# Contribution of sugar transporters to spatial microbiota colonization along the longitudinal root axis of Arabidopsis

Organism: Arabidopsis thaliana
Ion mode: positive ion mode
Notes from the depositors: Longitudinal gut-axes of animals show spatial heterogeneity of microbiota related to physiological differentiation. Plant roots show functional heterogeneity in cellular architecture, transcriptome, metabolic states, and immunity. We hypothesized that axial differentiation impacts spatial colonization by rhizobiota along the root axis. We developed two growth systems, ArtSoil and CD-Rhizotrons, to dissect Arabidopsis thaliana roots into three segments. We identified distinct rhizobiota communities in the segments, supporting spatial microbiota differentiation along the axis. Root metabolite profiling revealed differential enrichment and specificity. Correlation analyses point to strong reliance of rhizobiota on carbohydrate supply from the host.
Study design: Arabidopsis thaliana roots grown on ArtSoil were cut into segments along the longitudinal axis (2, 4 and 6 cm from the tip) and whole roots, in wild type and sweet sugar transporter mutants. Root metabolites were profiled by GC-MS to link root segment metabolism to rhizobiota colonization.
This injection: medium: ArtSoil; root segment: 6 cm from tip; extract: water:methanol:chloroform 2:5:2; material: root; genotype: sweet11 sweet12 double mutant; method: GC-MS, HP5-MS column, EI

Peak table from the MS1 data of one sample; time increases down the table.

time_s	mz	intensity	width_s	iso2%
1272	71.1	6.9e3	3	-
1272	67.0	3.0e3	4	-
1272	125.0	2.2e3	3	-
1273	132.0	4.9e3	3	-
1273	155.1	1.7e3	4	-
1273	185.1	8.3e3	2	12
1273	156.1	4.2e3	3	-
1273	324.3	3.2e3	2	-
1273	414.3	2.4e3	2	-
1273	395.4	2.4e3	2	13
1273	165.1	2.0e3	1	-
1278	232.1	2.4e3	4	-
1284	103.0	6.5e3	2	-
1284	179.0	4.5e3	2	-
1284	305.1	1.6e3	2	-
1284	129.0	5.4e3	3	-
1284	233.0	2.9e3	2	-
1284	137.0	2.5e3	2	-
1284	319.1	2.3e3	2	-
1284	361.1	2.3e3	4	-
1284	159.0	2.1e3	2	-
1284	169.0	2.1e3	2	-
1284	218.1	4.9e3	3	-
1284	243.0	2.0e3	3	-
1288	205.0	5.5e3	2	-
1288	265.0	5.6e3	2	-
1288	325.0	5.3e3	2	-
1288	279.0	4.1e3	2	-
1288	399.0	3.3e3	2	-
1288	339.0	3.1e3	2	-
1288	206.0	2.3e3	2	-
1288	266.0	1.8e3	2	-
1288	369.1	1.3e4	2	25
1288	267.0	1.1e4	2	-
1288	327.0	9.3e3	2	-
1288	415.0	7.9e3	2	-
1288	505.1	7.8e3	2	15
1288	403.0	3.3e3	2	-
1288	417.0	2.8e3	2	13
1288	460.9	2.3e3	2	-
